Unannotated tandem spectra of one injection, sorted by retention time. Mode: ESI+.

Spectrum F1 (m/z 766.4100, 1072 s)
strong (>25%): 538.5472, 611.2441, 612.2419
weak (<25%): 387.8199, 495.1381, 503.7585, 504.5880, 505.8895, 520.5298, 532.2593, 545.0204, 549.5936, 554.8618, 617.2480, 654.5299, 681.4480, 698.8179, 705.1207, 708.6095

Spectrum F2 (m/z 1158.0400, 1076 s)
strong (>25%): 686.1635, 687.1229, 688.1462
weak (<25%): 492.0554, 494.0922, 572.6007, 669.0896, 689.2596, 699.4301, 795.8931, 796.9617, 797.9335, 914.1522, 921.0577, 1004.1235, 1007.4478, 1038.2532, 1039.5083, 1078.1694, 1121.2971, 1124.7161, 1125.7373

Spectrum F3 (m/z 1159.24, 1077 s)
strong (>25%): 688.2009, 690.1493
weak (<25%): 494.1139, 570.3328, 686.1511, 687.2639, 689.1689, 798.1482, 1041.2883, 1122.9219, 1127.0950

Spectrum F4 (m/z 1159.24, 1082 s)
strong (>25%): 688.1232, 690.0801
weak (<25%): 467.3080, 491.9731, 570.7427, 652.2246, 686.2024, 687.0942, 689.2195, 798.1199, 1039.0820, 1041.1741, 1077.4028, 1126.6479, 1127.3857

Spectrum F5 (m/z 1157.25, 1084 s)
strong (>25%): 686.1140, 688.1685
weak (<25%): 511.1985, 568.1621, 670.3523, 687.1427, 811.5907, 1040.0933, 1041.2993, 1072.7795, 1121.0208, 1125.1990

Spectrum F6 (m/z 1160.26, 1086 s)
strong (>25%): 687.2341, 689.2004, 690.1753
weak (<25%): 493.9946, 570.8010, 641.1472, 685.9164, 691.0750, 799.1621, 1121.5947, 1122.5957

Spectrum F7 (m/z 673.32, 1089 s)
strong (>25%): 634.9829, 637.1943, 641.3849
weak (<25%): 403.4661, 444.5465, 474.7502, 502.4400, 519.9456, 537.2211, 587.5835, 588.6367, 638.1075

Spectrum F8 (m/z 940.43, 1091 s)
strong (>25%): 546.2330, 550.7537, 628.8354, 634.7373, 643.0393, 660.9404, 684.9009, 718.3555, 727.9280, 762.8219, 787.5822, 797.4121, 832.1045, 853.8231, 855.7228, 902.5242, 907.3778, 909.4558, 923.7665
weak (<25%): 651.0388, 748.6396, 854.7850

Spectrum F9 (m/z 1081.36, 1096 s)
strong (>25%): 610.4663, 612.3893, 686.0420, 688.1707
weak (<25%): 349.0165, 494.0784, 578.1636, 687.0205, 720.7252, 722.6604, 796.0935, 798.2477, 954.1921, 963.4294, 1001.6173, 1049.3110

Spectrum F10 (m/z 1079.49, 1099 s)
strong (>25%): 686.0713
weak (<25%): 416.0362, 608.0566, 610.3572, 1047.6863

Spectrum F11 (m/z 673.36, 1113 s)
strong (>25%): 635.0544, 636.9265
weak (<25%): 340.1120, 525.0750, 527.0145, 542.1265, 545.8391, 556.5334, 588.5920, 593.2034

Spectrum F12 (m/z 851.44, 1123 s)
strong (>25%): 611.3407, 725.3792, 766.3861
weak (<25%): 497.1724

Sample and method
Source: Moorea producens
Treatment: excess sodium iodide
Medium: SW-BG11
Method: LCQ Advantage, LC-MS
Extract: dichloromethane/methanol 2:1, dissolved in acetonitrile
Strain: JHB
Material: crude extract of filaments
Project: Moorea producens JHB Metabolome
MassIVE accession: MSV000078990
